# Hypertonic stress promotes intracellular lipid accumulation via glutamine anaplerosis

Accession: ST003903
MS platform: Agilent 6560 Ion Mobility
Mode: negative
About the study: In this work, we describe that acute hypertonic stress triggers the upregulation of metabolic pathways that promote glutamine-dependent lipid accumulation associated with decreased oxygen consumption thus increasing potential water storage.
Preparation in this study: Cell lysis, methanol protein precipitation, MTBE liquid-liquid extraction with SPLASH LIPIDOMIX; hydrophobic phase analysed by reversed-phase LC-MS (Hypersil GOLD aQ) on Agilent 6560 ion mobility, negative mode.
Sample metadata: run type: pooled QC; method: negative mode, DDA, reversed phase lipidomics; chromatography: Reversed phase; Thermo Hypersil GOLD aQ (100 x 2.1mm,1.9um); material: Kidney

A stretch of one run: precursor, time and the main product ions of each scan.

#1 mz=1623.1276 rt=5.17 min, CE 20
1623.1273 100
573.3926 68
566.3468 20
486.5268 17
506.3130 11
513.3709 11
574.3943 10
1261.7665 9
1575.5946 9
619.0104 8
385.0270 8
1527.7750 8
1317.0105 8
513.3353 7

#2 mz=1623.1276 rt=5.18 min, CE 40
573.3900 100
513.3674 78
506.3256 55
566.3487 40
514.3660 17
1146.7172 14
440.9729 10
1307.0420 9
1261.2241 9
1034.7073 8
287.2912 8
572.3811 7
701.9831 6
897.9922 6

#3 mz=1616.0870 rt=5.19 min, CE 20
1616.0789 100
566.3477 52
573.3899 26
506.3188 18
203.6538 14
1094.7216 13
1606.7672 10
1493.1268 10
1405.0804 9
954.6108 8
1350.0667 8
673.0079 7
567.3303 7
1536.0894 6

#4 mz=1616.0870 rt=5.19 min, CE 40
506.3276 100
566.3438 65
513.3692 60
573.3875 37
1205.5142 21
528.6891 15
567.3420 14
574.3705 12
358.7122 12
537.4211 11
281.2437 9
1034.7170 9
1311.7277 9
507.3287 8

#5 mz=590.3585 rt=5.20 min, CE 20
305.2498 100
530.3246 45
460.9980 19
351.0063 19
341.1569 19
206.9919 18
327.0443 17
464.9964 16
558.3535 14
323.0431 14
288.2966 13
469.8289 12
386.9818 11
513.3800 9

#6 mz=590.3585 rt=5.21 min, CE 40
305.2496 100
347.0005 67
368.9786 63
399.0053 62
421.9737 48
340.9992 40
306.2483 40
288.2902 39
297.0529 37
366.9789 32
382.9748 28
406.9932 27
120.9910 27
130.9954 27

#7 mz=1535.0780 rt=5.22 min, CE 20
1006.6804 100
478.2961 73
485.3303 67
1008.9469 42
838.7291 29
1535.0878 28
1007.6711 22
1483.6459 22
807.0048 20
1375.0254 19
208.7074 18
484.3261 17
1014.1943 15
507.8182 14

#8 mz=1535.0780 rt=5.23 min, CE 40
478.2955 100
485.3367 63
288.2900 18
528.3081 16
1189.3448 15
502.2867 13
281.2600 12
1152.5914 12
1200.2538 11
181.4091 11
1305.0481 8
513.3704 7
1351.1113 7
452.8651 6

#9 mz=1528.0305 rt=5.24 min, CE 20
1006.6791 100
478.2945 87
999.6378 77
479.3034 37
1528.0333 27
485.2631 25
689.1712 25
719.0846 23
417.0678 21
502.2893 17
1263.5728 16
1000.6367 13
527.0268 13
658.4730 12

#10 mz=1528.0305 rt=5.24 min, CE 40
478.2894 100
485.3371 54
281.2466 31
676.0220 13
479.2914 13
1362.0966 12
1040.0095 12
1399.4906 10
1161.8800 10
179.5495 9
1348.0603 9
1024.6320 8
821.0218 7
138.1502 6

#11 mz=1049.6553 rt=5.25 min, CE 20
528.3094 100
331.2602 10
473.2802 9
880.4141 8
112.9880 7
521.2750 6
185.1128 6
357.2285 5
479.2988 5
162.9972 5
1049.6689 5
478.2911 5
435.0645 5
739.0043 5

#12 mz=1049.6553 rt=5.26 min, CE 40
528.3101 100
331.2633 77
460.2348 24
332.2748 21
643.0524 21
412.6947 19
529.3044 18
791.9862 14
382.9995 13
283.1116 13
673.0629 12
722.0026 11
894.5042 11
430.0024 10

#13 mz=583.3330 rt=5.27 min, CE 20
437.0194 100
402.9737 82
319.0328 72
524.9988 69
480.0361 69
343.0015 69
358.9904 66
352.9796 58
413.3226 55
323.0052 51
375.3822 49
266.9893 48
345.0158 47
399.0001 44

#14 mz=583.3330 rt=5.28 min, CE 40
242.9813 100
352.9855 94
251.0103 83
113.9962 74
120.9764 73
302.0506 68
298.9944 66
318.9781 63
178.9912 62
399.9933 60
358.9972 58
331.0197 52
339.0151 52
174.9947 48

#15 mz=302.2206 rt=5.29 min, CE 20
234.9971 100
254.0017 60
195.0674 29
208.9661 29
265.1024 13
235.0360 10
222.0696 9
120.8695 9
247.0515 8
164.8440 8
128.1388 7
133.1400 7
144.1391 7
150.0391 7

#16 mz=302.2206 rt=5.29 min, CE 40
176.9975 100
220.2154 9
252.2315 8
174.1218 7
154.1409 7
263.7794 7
146.8987 6
187.2423 6
196.2054 6
111.1322 6
188.8968 6
177.0335 5
284.1120 5
296.1686 5

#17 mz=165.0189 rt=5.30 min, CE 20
114.9282 100
121.9013 19
114.9506 14
126.9334 8
117.9745 8
150.8394 6
110.0318 4
159.1097 4
124.0436 3
132.9090 3
114.9700 3
112.9944 3
104.0328 3
144.0347 2

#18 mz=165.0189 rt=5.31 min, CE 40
110.9855 100
146.9661 34
124.8659 20
152.9949 20
139.0717 16
133.1215 13
139.1122 11
131.0119 11
159.0054 10
135.1469 9
136.8294 9
137.9392 8
139.8733 8
154.1582 8

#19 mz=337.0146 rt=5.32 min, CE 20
219.1747 100
243.8714 86
193.0051 66
232.9788 59
249.0092 47
216.9934 30
293.2439 27
102.9576 14
326.1807 9
207.1105 7
101.0719 7
218.8863 7
257.0746 6
269.8159 5

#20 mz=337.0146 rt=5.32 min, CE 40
152.9955 100
250.9868 64
117.9405 23
101.1208 18
269.2061 15
241.8279 12
232.9840 8
186.1687 8
226.8269 7
304.2587 6
197.0048 6
265.9579 6
313.9033 6
104.1037 5

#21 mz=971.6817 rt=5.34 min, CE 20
485.3370 100
486.3387 19
478.2987 8
426.9955 7
595.0114 7
533.2139 5
484.4644 5
639.0087 5
288.2953 4
932.0509 4
658.1058 3
305.1384 3
175.0038 3
250.9679 3

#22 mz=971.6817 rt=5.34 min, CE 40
288.2924 100
485.3361 37
196.0371 13
281.2353 10
397.2194 10
265.0030 8
579.8326 8
709.0073 8
218.0011 7
287.2847 6
728.0312 6
508.0082 5
492.3127 5
390.9688 5

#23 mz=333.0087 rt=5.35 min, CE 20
208.9994 100
224.9537 96
204.9854 95
216.9875 68
118.1341 61
292.9825 60
214.9948 42
269.0055 35
264.9892 27
213.9608 24
209.0266 16
310.9967 16
147.0757 15
250.8530 14

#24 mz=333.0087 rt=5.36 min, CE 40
128.9953 100
185.9327 73
174.0257 46
168.1332 28
141.1672 18
177.1351 15
203.8661 12
265.7198 11
221.1820 10
185.9845 10
212.8283 10
129.0377 9
302.9380 9
170.8019 8

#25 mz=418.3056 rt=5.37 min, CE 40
202.9957 100
119.9879 88
283.0063 73
180.0657 58
390.8167 41
358.2548 35
294.9749 33
314.9785 29
214.9883 18
406.2527 10
139.9706 9
395.6849 8
386.2462 8
250.2861 7

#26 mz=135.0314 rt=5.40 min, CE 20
111.1249 100
117.9217 100
119.0495 76
121.1648 44
115.1407 42

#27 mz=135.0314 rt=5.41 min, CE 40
116.0416 100
109.9479 71
129.8566 51
103.8662 30
103.9796 30
127.0308 29
129.1720 25
103.9496 25
105.9314 25
127.1372 21

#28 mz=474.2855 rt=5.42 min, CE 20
474.2885 100
166.0014 31
281.7732 25
356.2293 24
242.0029 23
264.9902 22
205.1502 18
262.9907 12
281.0004 11
322.0031 10
331.9930 7
305.8865 7
216.0159 7
214.0474 5

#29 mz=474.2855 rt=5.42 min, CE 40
458.2503 100
474.2885 68
206.1607 60
228.0018 59
193.0060 57
181.0110 56
267.1169 51
177.0143 49
245.9871 47
190.1317 46
205.1581 44
146.9844 35
344.9920 30
320.0009 26

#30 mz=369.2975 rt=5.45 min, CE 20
369.3012 100
323.1870 78
351.2895 75
253.1821 71
307.3055 62
304.9814 48
281.9837 48
139.0761 42
268.9968 41
125.0996 40
328.9895 31
351.2189 31
360.3220 27
274.2485 22

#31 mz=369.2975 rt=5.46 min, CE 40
143.0732 100
128.9975 65
147.0070 57
138.9946 46
196.8827 22
147.9954 20
165.9977 14
301.1436 12
118.8713 9
347.8466 9
322.0871 8
309.1601 8
127.0196 7
248.2093 6

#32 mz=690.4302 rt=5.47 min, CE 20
201.1102 100
690.4353 87
631.3646 69
281.2461 58
439.9911 48
215.0930 45
170.9888 28
125.0971 27
456.9780 26
526.9814 25
279.9900 25
423.0023 24
412.0504 22
448.9977 21

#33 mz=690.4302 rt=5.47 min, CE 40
125.0969 100
282.2488 46
201.1070 32
437.0067 29
471.3561 29
118.9920 28
495.0280 28
220.9854 25
425.0059 25
329.9924 25
406.9926 23
281.2309 23
381.0309 18
396.9795 17

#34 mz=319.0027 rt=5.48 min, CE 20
199.0053 100
195.9861 90
232.9833 77
214.9982 66
279.0029 57
185.0043 52
276.0020 47
279.2866 15
121.9615 8
250.8860 8
196.0495 8
103.9371 6
173.1551 6
287.8631 6

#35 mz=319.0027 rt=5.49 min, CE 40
170.0537 100
116.9955 82
235.2605 49
194.9800 32
267.7753 24
206.8854 21
219.7719 16
259.9930 16
125.0407 15
127.0274 15
160.0188 15
295.0568 15
152.0405 13
210.0579 13

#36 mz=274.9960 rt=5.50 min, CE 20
188.9937 100
234.9783 33
195.1455 27
100.1095 20
139.1081 9
260.1836 9
206.9004 8
255.1165 8
220.1689 8
249.2806 7
215.2699 6
145.0286 6
189.8393 6
186.0074 6

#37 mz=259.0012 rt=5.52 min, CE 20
166.9944 100
213.1485 57
227.8383 55
193.0657 33
257.3147 17
189.1740 8
255.0268 8
116.0266 8
174.2227 7
115.1034 7
138.8171 7
188.0662 7
228.1693 6
117.8764 6

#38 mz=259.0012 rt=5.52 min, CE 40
140.9962 100
253.8362 32
116.1279 27
237.9347 13
153.8216 13
200.0518 10
162.1323 10
254.2232 8
137.9419 7
194.7956 7
110.9582 7
172.0631 6
115.9966 6
252.9389 6

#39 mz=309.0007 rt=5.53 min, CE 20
176.9975 100
168.9919 43
176.9826 39
248.9993 28
200.9978 16
171.8675 13
109.9012 11
287.2794 10
204.2435 9
224.7946 9
284.8509 8
198.1680 8
153.8906 8
111.0150 8

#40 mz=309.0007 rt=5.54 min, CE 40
116.9935 100
265.8048 45
172.7985 31
191.9853 30
283.0640 24
239.9662 23
138.9810 23
287.7274 23
117.0091 19
258.9625 16
271.8930 15
260.2733 13
228.2061 13
169.1203 12

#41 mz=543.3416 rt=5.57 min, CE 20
259.0071 100
339.0040 80
171.0075 76
402.9811 70
323.9935 65
130.9926 60
104.9733 57
359.2953 57
118.0649 55
191.0325 54
172.9957 51
543.3480 44
360.0089 39
256.0060 39

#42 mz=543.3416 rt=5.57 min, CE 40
217.1064 100
444.9823 78
338.9840 77
332.9963 74
331.0003 46
268.9838 43
380.0075 42
298.9934 41
232.0100 41
368.9802 37
291.0022 36
136.9801 32
499.9204 27
219.0253 21

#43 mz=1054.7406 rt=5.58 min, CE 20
573.3834 100
526.3481 55
466.3348 53
288.2865 49
513.3628 38
552.7451 37
675.9326 36
596.0554 35
220.9809 35
512.3524 29
751.5583 28
523.3456 28
868.9529 27
305.0063 25

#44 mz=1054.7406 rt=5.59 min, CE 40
466.3293 100
513.3679 81
118.9737 26
327.0218 22
789.0726 21
514.3661 20
253.0662 18
343.0119 15
523.9837 15
466.2952 13
713.0165 13
868.9826 13
224.0714 13
684.0366 13

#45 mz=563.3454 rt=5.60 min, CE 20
112.9849 100
266.1824 73
217.1394 71
150.9987 70
281.2442 69
280.9749 67
113.9882 55
527.0084 45
459.0223 40
332.9909 36
345.0336 32
525.0275 28
443.0152 26
333.2680 25

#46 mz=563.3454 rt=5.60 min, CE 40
281.2482 100
204.9709 56
388.9706 55
113.0584 53
237.0137 45
334.9866 37
253.0927 36
295.0042 36
118.9663 33
366.9797 33
286.9724 31
310.0179 31
279.0433 29
154.9930 27

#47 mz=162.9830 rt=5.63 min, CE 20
107.0796 100
151.8681 95
111.0296 53
106.8925 43
110.0172 40
147.9879 28
119.0647 28
126.1200 28
104.9105 25
135.1752 22
116.0416 22

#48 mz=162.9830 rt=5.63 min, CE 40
102.9971 100
146.0930 82
158.0808 21
127.8880 15
117.8425 14
123.0103 14
147.0209 13
157.9369 10
152.1703 10
137.0487 9
109.0856 8
117.9143 7
143.9680 6
122.1234 6

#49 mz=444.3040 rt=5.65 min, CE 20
384.9877 100
444.3085 57
130.9924 54
404.0073 39
285.9999 39
124.9873 35
266.0039 25
426.2897 22
356.2484 18
280.0076 12
425.5153 11
317.3563 10
204.2180 9
300.2934 8

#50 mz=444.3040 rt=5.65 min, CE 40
284.1725 100
234.9902 93
279.9974 82
186.9956 78
233.0016 59
280.9840 55
279.1759 9
304.1252 8
158.8686 7
284.2058 7
280.0887 7
309.1295 6
359.2207 6
322.7926 5

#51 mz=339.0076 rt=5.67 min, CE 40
223.0002 100
202.9908 89
301.0543 56
258.9804 55
163.1132 46
183.9895 15
154.0535 13
328.2498 13
269.1026 11
248.0963 11
266.1734 9
214.7601 9
199.8012 7
295.1105 7

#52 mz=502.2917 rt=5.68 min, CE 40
170.9866 100
134.9785 59
109.0211 56
155.9962 49
152.9946 43
140.9935 31
360.8024 30
196.0360 27
379.2627 21
164.9925 21
276.9879 21
285.0285 20
298.9881 20
163.8812 20

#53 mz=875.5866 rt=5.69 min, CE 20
436.2844 100
438.3001 49
587.4604 17
282.9954 13
492.7014 13
320.9767 12
568.9573 12
437.2850 11
633.3801 10
246.9920 10
289.8501 9
689.0739 8
489.2771 8
149.0004 7

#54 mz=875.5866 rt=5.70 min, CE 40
436.2814 100
239.2352 24
152.9952 18
422.9960 16
196.0361 15
856.0729 12
491.0355 11
855.9985 11
437.2877 10
211.1321 9
800.0812 9
198.9709 8
520.0356 8
438.2954 7

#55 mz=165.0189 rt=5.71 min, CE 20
140.1681 100
118.9266 85
131.0876 64
120.0835 59
109.0100 46
142.0720 36
104.8856 32
132.1507 32
118.0275 32
135.9524 32
161.8270 32
143.9809 28
116.1505 27
128.8426 24

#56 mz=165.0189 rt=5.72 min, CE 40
129.8604 100
156.0473 96
107.9184 59
116.0116 58
134.9287 53
128.9375 53
150.9248 53
105.0423 48
103.0105 47
102.1416 40
156.0068 32
117.0362 32
153.0508 32
159.0045 32

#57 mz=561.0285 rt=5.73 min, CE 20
376.9851 100
146.9887 100
349.0029 96
251.0141 73
245.0023 69
355.0365 62
291.1243 60
458.1100 58
357.0097 52
502.0076 51
353.0225 48
112.9842 46
321.0766 45
480.9251 43

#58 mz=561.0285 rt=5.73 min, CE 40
311.0486 100
269.0175 82
229.9908 74
239.0151 64
496.8840 57
200.9942 54
252.9904 50
151.0007 49
112.9777 49
270.9825 48
308.9940 44
380.9888 43
352.9839 42
404.0204 37

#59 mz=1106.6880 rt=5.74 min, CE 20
599.3176 100
794.0311 13
600.3231 12
1066.6211 11
974.1270 10
129.0505 10
1087.1462 9
1006.1584 9
628.9709 8
497.1346 7
438.2915 7
920.1070 7
348.0287 6
905.0330 6

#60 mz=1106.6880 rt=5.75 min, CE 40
599.3173 100
779.0887 43
112.9841 24
280.9873 17
162.9800 16
181.9402 15
419.2548 14
343.0002 13
271.0009 13
322.9863 13
966.0562 12
573.0791 10
801.8938 10
200.9578 10

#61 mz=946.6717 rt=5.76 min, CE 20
439.3023 100
438.2996 92
828.3809 13
647.0342 12
526.9731 10
558.0081 10
733.0250 9
333.0189 9
347.0368 9
519.0064 8
929.0392 8
144.9914 8
280.9827 7
746.0190 6

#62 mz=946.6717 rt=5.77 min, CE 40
439.3032 100
438.2987 59
377.2494 20
279.1719 20
790.0512 14
465.3216 13
491.0077 13
358.9846 13
300.9560 12
382.0177 11
865.0021 11
153.0121 11
695.0603 11
431.9727 11

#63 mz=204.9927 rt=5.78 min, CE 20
116.9923 100
124.9996 94
102.0494 14
119.0950 13
125.8273 7
160.1420 7
141.1329 6
101.8635 6
125.9092 5
155.0619 5
103.0352 5
121.0264 4
161.9376 4
142.1591 3

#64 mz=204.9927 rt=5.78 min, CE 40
111.9253 100
119.8550 84
145.0379 83
166.0828 83
170.0854 57
140.0859 54
163.9821 52
116.0453 52
163.9057 49
160.1947 48
188.0662 39
136.0729 38
119.0078 36
142.8937 30

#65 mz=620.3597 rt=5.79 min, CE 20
112.9847 100
413.9706 53
476.0164 47
417.0160 46
419.2531 45
370.9945 44
491.9936 39
459.2587 35
204.9899 32
246.0115 32
601.0266 31
339.9691 30
199.0937 30
231.0047 29

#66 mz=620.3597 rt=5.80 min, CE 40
112.9852 100
140.0124 31
113.0215 31
242.9825 30
520.9778 27
476.9710 24
165.0683 24
465.2988 23
232.1259 23
396.9893 22
213.1055 21
342.9848 21
356.9914 20
129.0881 20

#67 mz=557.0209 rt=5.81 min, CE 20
273.0207 100
159.0043 93
437.1700 83
137.0591 72
479.0116 67
432.9979 67
457.1473 65
427.2299 60
101.0196 57
519.9803 57
283.0853 54
311.2178 54
365.0626 51
282.2465 48

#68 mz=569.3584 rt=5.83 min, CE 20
283.2620 100
284.2682 95
509.3446 31
290.9920 31
510.0157 31
423.9962 29
242.0720 28
261.0152 26
281.0396 26
320.9885 26
323.0134 24
468.9653 23
354.2693 22
404.9915 21

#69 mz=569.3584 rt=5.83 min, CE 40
284.2685 100
283.2647 60
386.0571 58
265.0070 57
345.0126 55
109.0662 52
284.9803 48
285.2665 46
325.0039 46
418.9793 42
165.9981 40
113.0630 38
259.9710 35
121.0300 35

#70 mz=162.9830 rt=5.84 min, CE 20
101.0195 100
152.0631 46
109.0965 35
138.0481 23
147.0125 21
147.8695 15
119.1216 13
130.9801 13
134.0779 13
141.9477 13
160.8951 13
132.0726 12
107.1480 10
147.0378 10

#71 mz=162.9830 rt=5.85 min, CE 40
111.8812 100
140.8316 62
143.1266 53
122.9541 43
118.9016 38
142.9852 38
135.8226 38
140.9595 33
133.1060 33
132.1565 33
108.9315 29
146.8566 29
161.1025 29
137.1352 25

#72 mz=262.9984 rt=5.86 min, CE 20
118.9899 100
211.9910 77
245.1561 40
214.9978 22
214.0607 18
222.9950 13
206.1559 6
191.0531 6
199.8748 6
251.9941 6
258.7723 6
183.1357 5
229.1946 5
160.9746 5

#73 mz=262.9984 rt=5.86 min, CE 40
114.9951 100
102.0114 75
152.9929 50
170.1631 29
242.7749 8
196.7804 7
135.9037 6
194.2089 6
110.0245 6
249.8243 6
219.1178 6
236.2805 5
208.8202 5
107.0257 5

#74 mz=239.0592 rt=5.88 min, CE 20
128.9951 100
221.0070 74
223.0248 51
166.0649 12
200.1649 8
212.8382 8
103.1376 7
147.1727 7
186.9237 7
129.1562 6
128.8245 6
131.9008 5
236.7456 5
207.1805 5

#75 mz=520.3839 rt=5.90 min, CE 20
283.2621 100
112.9834 43
316.9980 43
271.0073 42
318.9982 41
439.9811 41
474.2805 36
276.9932 33
387.9959 31
416.9642 31
293.0180 31
274.9784 28
113.0599 26
396.9949 26

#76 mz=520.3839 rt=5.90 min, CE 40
283.2604 100
449.2832 26
170.9848 24
242.0098 23
183.0201 23
438.0162 22
352.0079 20
332.9961 18
255.0074 18
283.9901 16
304.9994 16
388.4250 14
271.9961 10
347.9568 9

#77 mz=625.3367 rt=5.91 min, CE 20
625.3338 100
115.0401 17
152.9917 17
404.9875 16
241.0066 16
199.0596 13
285.0307 13
587.0305 13
309.2764 13
333.0498 13
231.1604 12
600.2195 11
159.0093 11
150.0701 11

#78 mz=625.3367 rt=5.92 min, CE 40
152.9963 100
168.0434 46
309.2820 46
567.4503 32
377.9843 30
498.0193 30
370.0045 26
515.4784 24
381.9833 24
461.0361 23
346.9953 22
111.0439 22
325.0356 21
321.0126 19

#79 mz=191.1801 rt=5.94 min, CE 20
159.9804 100
102.0951 96
173.9697 91
181.9425 76
103.0705 62
137.0328 56
149.8930 46
133.0174 42
122.9076 37
131.9927 36
167.1059 36
120.9346 35
181.2351 30
184.1769 30

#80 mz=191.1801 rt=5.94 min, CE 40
184.9893 100
139.0630 97
164.8574 55
185.9079 45
177.2276 45
100.8658 38
100.9077 31
182.2099 31
111.9327 28
124.9397 28
151.1513 24
133.0974 24
150.9633 24
106.8675 24

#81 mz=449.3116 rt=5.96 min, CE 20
278.9850 100
302.0147 98
405.3017 93
370.0020 87
270.0029 86
388.9782 80
343.0191 80
162.0619 79
284.9970 78
297.0977 67
236.0535 66
272.9702 65
244.9787 62
271.0162 57

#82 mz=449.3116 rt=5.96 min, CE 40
190.9870 100
236.9776 87
268.9843 80
274.9757 73
220.1448 64
242.9766 56
269.9873 37
196.0302 35
298.7530 30
183.0022 30
370.4431 14
164.1217 13
152.8530 11
428.4248 10

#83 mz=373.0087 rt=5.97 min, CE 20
194.9833 100
216.2522 87
216.9848 62
143.0661 57
116.9652 54
128.9927 51
352.9888 51
260.9998 32
373.0045 29
228.9946 28
103.8555 26
154.8846 20
143.0808 14
178.9913 11

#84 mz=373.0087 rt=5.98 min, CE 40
156.9852 100
214.9911 91
178.9872 85
147.1185 70
228.9826 59
229.0070 50
152.9092 42
245.9763 17
173.0179 15
353.2168 11
111.0773 9
272.8972 9
318.3729 8
157.0120 7

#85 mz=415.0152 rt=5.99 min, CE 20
244.9981 100
185.1180 94
170.9753 94
268.9730 56
111.0450 55
223.0055 53
310.9907 52
309.2442 47
236.0234 44
294.9853 43
250.9961 41
295.0030 40
290.9941 38
396.3212 35

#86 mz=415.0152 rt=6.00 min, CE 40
202.9922 100
275.0338 51
191.0061 47
250.9908 39
191.9963 36
266.9917 33
251.0042 31
246.9807 30
125.0596 26
240.9913 26
254.1064 21
269.7544 18
235.2822 9
234.2062 8

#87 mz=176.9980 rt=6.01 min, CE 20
128.9923 100
109.0085 87
128.0952 11
111.0047 8
174.0576 6
124.9047 6
138.0440 6
114.0020 5
108.0315 5
170.1634 4
139.0548 4
171.1253 4
108.9223 3
132.0966 3

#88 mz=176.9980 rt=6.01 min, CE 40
120.1215 100
144.9751 52
122.9570 39
122.1343 36
101.9335 28
169.2023 26
170.1012 23
105.9718 22
139.0056 21
166.1231 19
148.9919 15
163.1653 15
138.1298 13
172.0634 11

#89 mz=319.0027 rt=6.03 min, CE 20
214.9939 100
187.0010 73
170.9874 56
108.9887 52
251.0372 35
189.8105 15
245.0990 15
208.8754 10
162.9383 10
269.7246 9
300.9307 9
248.9733 9
307.7069 8
314.3534 7

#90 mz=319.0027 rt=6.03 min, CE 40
116.9949 100
146.0627 73
140.9938 42
266.1293 25
311.0090 12
204.8203 8
166.9082 5
124.9553 5
311.0251 5
146.0872 5
283.2688 4
288.7899 4
211.0770 4
126.9295 4

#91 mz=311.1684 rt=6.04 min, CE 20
183.0108 100
224.0247 91
311.1639 73
121.0055 56
252.0005 41
143.9947 30
280.0104 12
176.0909 7
101.1173 7
262.0713 6
147.8737 5
296.0011 5
104.9889 5
308.9154 5
